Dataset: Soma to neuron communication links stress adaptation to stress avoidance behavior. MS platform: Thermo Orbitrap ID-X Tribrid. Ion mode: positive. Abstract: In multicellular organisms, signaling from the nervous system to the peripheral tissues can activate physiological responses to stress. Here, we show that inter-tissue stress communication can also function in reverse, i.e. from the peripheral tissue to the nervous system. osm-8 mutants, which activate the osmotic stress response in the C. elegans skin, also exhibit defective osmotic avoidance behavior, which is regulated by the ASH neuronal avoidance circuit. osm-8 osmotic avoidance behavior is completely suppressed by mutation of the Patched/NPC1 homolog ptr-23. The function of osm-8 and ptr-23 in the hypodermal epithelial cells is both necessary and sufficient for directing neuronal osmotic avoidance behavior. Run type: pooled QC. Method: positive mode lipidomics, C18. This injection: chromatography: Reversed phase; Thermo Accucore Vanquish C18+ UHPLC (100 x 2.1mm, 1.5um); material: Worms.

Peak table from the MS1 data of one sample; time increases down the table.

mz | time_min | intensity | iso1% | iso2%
1228.8125 | 7.64 | 1.8e5 | - | -
815.0375 | 7.64 | 1.7e5 | - | -
678.5064 | 7.64 | 1.7e5 | - | -
839.5401 | 7.67 | 3.1e5 | 89 | -
866.5095 | 7.67 | 2.4e5 | 51 | -
915.6584 | 7.67 | 2.3e5 | 74 | -
945.6690 | 7.67 | 1.7e5 | 56 | -
758.5330 | 7.69 | 2.2e5 | 62 | -
738.5060 | 7.74 | 3.9e5 | 55 | -
448.2902 | 7.74 | 3.7e5 | - | -
760.5482 | 7.74 | 2.9e5 | 40 | -
360.2016 | 7.74 | 1.9e5 | - | -
1017.6282 | 7.74 | 1.7e5 | 92 | -
776.5429 | 7.74 | 1.6e5 | - | -
670.4675 | 7.77 | 1.3e6 | 46 | 10
711.4942 | 7.77 | 7.1e5 | 49 | 15
404.2641 | 7.77 | 3.3e5 | 27 | -
740.5454 | 7.77 | 2.2e5 | - | -
404.2277 | 7.77 | 1.8e5 | - | -
782.5327 | 7.77 | 1.6e5 | 80 | -
698.4986 | 7.80 | 1.3e6 | 46 | 11
690.5063 | 7.80 | 5.9e5 | 41 | 13
436.3419 | 7.80 | 5.6e5 | - | -
406.2433 | 7.80 | 4.4e5 | - | -
350.2171 | 7.80 | 3.3e5 | - | -
408.2591 | 7.80 | 3.0e5 | 22 | -
334.2223 | 7.80 | 2.9e5 | - | -
736.4914 | 7.80 | 2.6e5 | 43 | -
306.1910 | 7.80 | 2.6e5 | - | -
1456.9874 | 7.80 | 2.2e5 | 86 | -
352.2329 | 7.80 | 2.0e5 | - | -
478.3008 | 7.80 | 1.9e5 | - | -
808.4879 | 7.80 | 1.8e5 | 48 | -
809.5447 | 7.80 | 1.8e5 | - | -
854.5685 | 7.82 | 9.2e5 | 60 | 18
812.5431 | 7.82 | 5.1e5 | 53 | -
776.5198 | 7.82 | 3.3e5 | 51 | -
392.2642 | 7.82 | 2.3e5 | - | -
432.2953 | 7.82 | 2.0e5 | - | -
450.2695 | 7.82 | 1.6e5 | - | -
726.5064 | 7.82 | 1.6e5 | 49 | -
834.5634 | 7.87 | 2.9e5 | 51 | -
764.5231 | 7.90 | 2.9e5 | - | -
724.5141 | 7.90 | 2.7e5 | - | -
750.5029 | 7.90 | 1.8e5 | - | -
710.4753 | 7.92 | 1.3e6 | 38 | 10
696.4833 | 7.92 | 5.9e5 | 47 | 37
1229.3132 | 7.92 | 1.9e5 | - | -
908.5399 | 7.92 | 1.6e5 | 54 | -
748.4910 | 7.92 | 1.5e5 | - | -
804.5152 | 7.95 | 1.2e6 | - | -
814.5364 | 7.95 | 6.9e5 | - | -
815.5420 | 7.95 | 6.6e5 | 63 | -
1483.0034 | 7.95 | 3.2e5 | 96 | 55
842.5095 | 7.95 | 2.7e5 | 62 | -
707.5705 | 7.95 | 2.0e5 | - | -
804.6163 | 7.97 | 4.4e5 | - | -
804.6313 | 7.97 | 2.7e5 | - | -
1217.3167 | 7.97 | 2.4e5 | 144 | -
921.6679 | 7.97 | 1.9e5 | 62 | -
804.5033 | 8.00 | 1.2e6 | 52 | 11
905.6732 | 8.00 | 2.1e5 | - | -
827.0388 | 8.00 | 1.8e5 | - | -
805.5171 | 8.02 | 5.5e5 | - | -
852.5519 | 8.02 | 3.1e5 | 54 | -
891.6565 | 8.02 | 3.1e5 | 60 | -
888.6234 | 8.02 | 2.2e5 | 55 | -
856.6057 | 8.02 | 1.5e5 | - | -
766.5007 | 8.05 | 5.2e5 | - | -
354.3729 | 8.05 | 4.0e5 | - | -
1198.8114 | 8.05 | 2.5e5 | 91 | -
1482.0531 | 8.08 | 3.9e5 | 72 | 47
796.5361 | 8.08 | 3.1e5 | 65 | -
813.5374 | 8.08 | 2.1e5 | - | -
778.0284 | 8.08 | 1.8e5 | - | -
766.5830 | 8.10 | 7.2e5 | 45 | -
766.4784 | 8.10 | 2.8e5 | - | -
853.6436 | 8.10 | 1.8e5 | 64 | -
824.5910 | 8.13 | 1.8e6 | 48 | 15
736.4915 | 8.13 | 6.9e5 | 42 | -
802.5961 | 8.13 | 2.9e5 | 46 | -
786.5066 | 8.15 | 7.2e5 | 57 | -
839.5547 | 8.15 | 5.8e5 | 55 | 13
994.2896 | 8.15 | 1.7e5 | - | -
776.5195 | 8.18 | 8.0e5 | 49 | -
705.5542 | 8.18 | 5.3e5 | 33 | -
350.2172 | 8.18 | 3.3e5 | - | -
812.5912 | 8.18 | 3.1e5 | 51 | -
448.2904 | 8.18 | 2.8e5 | - | -
686.4752 | 8.18 | 2.4e5 | 38 | -
448.2540 | 8.18 | 1.7e5 | - | -
380.2278 | 8.20 | 2.9e5 | - | -
836.5792 | 8.20 | 2.8e5 | 48 | -
888.5590 | 8.23 | 5.5e5 | 56 | -
390.2485 | 8.23 | 3.0e5 | - | -
393.4090 | 8.23 | 2.5e5 | 35 | -
439.4144 | 8.23 | 1.7e5 | - | -
430.4253 | 8.23 | 1.6e5 | - | -
435.3807 | 8.25 | 8.8e5 | 27 | -
395.3882 | 8.25 | 6.0e5 | 30 | -
796.5119 | 8.25 | 4.6e5 | 49 | -
406.2434 | 8.25 | 3.9e5 | - | -
678.5065 | 8.25 | 3.0e5 | 53 | -
335.3672 | 8.25 | 1.9e5 | - | -
416.2641 | 8.25 | 1.7e5 | - | -
309.3263 | 8.25 | 1.6e5 | - | -
458.4566 | 8.25 | 1.6e5 | - | -
802.5353 | 8.28 | 1.6e6 | 50 | -
823.6037 | 8.28 | 8.7e5 | 43 | -
815.5383 | 8.28 | 6.1e5 | - | -
364.2329 | 8.28 | 3.3e5 | - | -
392.2643 | 8.28 | 2.3e5 | - | -
288.1805 | 8.28 | 1.9e5 | - | -
462.3060 | 8.28 | 1.8e5 | - | -
446.2747 | 8.28 | 1.7e5 | - | -
360.2017 | 8.28 | 1.7e5 | - | -
492.2800 | 8.28 | 1.6e5 | - | -
272.1492 | 8.28 | 1.5e5 | - | -
436.3420 | 8.30 | 7.0e5 | 30 | -
764.5199 | 8.30 | 6.8e5 | 45 | -
724.4907 | 8.30 | 3.2e5 | 49 | -
408.2591 | 8.30 | 2.7e5 | - | -
334.2223 | 8.30 | 2.4e5 | - | -
730.5382 | 8.30 | 1.8e5 | 52 | -
712.4911 | 8.30 | 1.7e5 | - | -
352.2328 | 8.30 | 1.7e5 | - | -
295.1902 | 8.30 | 1.7e5 | - | -
718.6189 | 8.33 | 2.4e5 | - | -
674.4753 | 8.33 | 1.8e5 | 41 | -
797.5437 | 8.33 | 1.6e5 | - | -
812.5200 | 8.35 | 3.6e5 | 56 | -
848.5914 | 8.35 | 2.7e5 | - | -
824.5914 | 8.38 | 1.9e5 | 59 | -
818.5694 | 8.40 | 1.7e6 | 52 | 17
480.4774 | 8.40 | 4.2e5 | 34 | -
411.4195 | 8.46 | 6.5e5 | 32 | -
686.4752 | 8.46 | 6.4e5 | 52 | -
830.5279 | 8.46 | 4.1e5 | 58 | -
814.5955 | 8.46 | 3.8e5 | 51 | -
830.6354 | 8.46 | 3.4e5 | 48 | -
841.5579 | 8.46 | 2.7e5 | 122 | -
447.3468 | 8.46 | 2.4e5 | - | -
830.4879 | 8.46 | 2.2e5 | - | -
917.6733 | 8.46 | 1.8e5 | 56 | -
1256.3418 | 8.46 | 1.6e5 | 126 | -
868.5255 | 8.48 | 2.1e5 | 52 | -
947.6851 | 8.48 | 1.5e5 | 90 | -
830.5166 | 8.51 | 8.0e5 | 48 | -
850.2497 | 8.51 | 1.5e5 | 63 | 63
362.2976 | 8.53 | 2.4e5 | - | -
760.5487 | 8.53 | 2.3e5 | 55 | -
1398.0193 | 8.56 | 1.1e6 | 78 | 38
723.5880 | 8.56 | 9.5e5 | 50 | 16
514.4828 | 8.56 | 2.5e5 | - | -
1360.0032 | 8.58 | 5.3e5 | 99 | 30
1348.0037 | 8.58 | 4.9e5 | 73 | 52
1309.9881 | 8.58 | 3.7e5 | 93 | 46
1484.0683 | 8.58 | 2.3e5 | 62 | -
297.2423 | 8.58 | 1.9e5 | - | -
800.5914 | 8.61 | 5.2e5 | 53 | -
836.5787 | 8.61 | 1.9e5 | 61 | -
269.1385 | 8.61 | 1.6e5 | - | -
914.5747 | 8.63 | 8.0e5 | 53 | 16
674.4751 | 8.63 | 3.9e5 | 41 | -
856.5845 | 8.63 | 2.4e5 | - | -
858.4816 | 8.66 | 5.6e5 | 65 | 25
436.3420 | 8.66 | 4.3e5 | - | -
886.5129 | 8.66 | 3.6e5 | 72 | 29
404.2642 | 8.66 | 3.1e5 | 21 | -
776.5196 | 8.66 | 3.0e5 | 54 | -
899.5084 | 8.66 | 2.5e5 | 59 | -
721.5850 | 8.66 | 2.5e5 | 42 | -
812.5912 | 8.66 | 2.4e5 | - | -
413.2660 | 8.66 | 2.2e5 | 31 | -
392.2643 | 8.66 | 2.1e5 | - | -
348.2379 | 8.66 | 1.8e5 | - | -
712.4910 | 8.71 | 1.2e6 | 43 | 12
838.6068 | 8.71 | 8.1e5 | 51 | 17
827.5547 | 8.71 | 5.6e5 | - | -
788.5910 | 8.71 | 2.2e5 | 51 | -
780.6008 | 8.73 | 1.9e5 | - | -
864.6215 | 8.76 | 1.0e6 | 43 | 19
462.1465 | 8.76 | 5.7e5 | 42 | 27
445.1200 | 8.76 | 2.4e5 | 22 | -
828.5512 | 8.78 | 1.7e6 | 56 | -
806.6184 | 8.78 | 3.5e5 | - | -
806.5191 | 8.78 | 2.8e5 | - | -
817.5586 | 8.78 | 2.2e5 | - | -
894.6778 | 8.78 | 1.7e5 | - | -
1206.8265 | 8.81 | 1.9e5 | 76 | -
879.6586 | 8.84 | 2.7e5 | 71 | -
810.5530 | 8.84 | 2.5e5 | 87 | -
909.6696 | 8.84 | 1.6e5 | - | -
792.6015 | 8.86 | 1.5e6 | 39 | -
792.5047 | 8.86 | 1.1e6 | 55 | -
792.5919 | 8.86 | 6.9e5 | 56 | -
804.0456 | 8.86 | 4.5e5 | - | -
893.6724 | 8.86 | 2.9e5 | - | -
792.6287 | 8.86 | 2.6e5 | - | -
1199.3163 | 8.86 | 2.5e5 | 119 | -
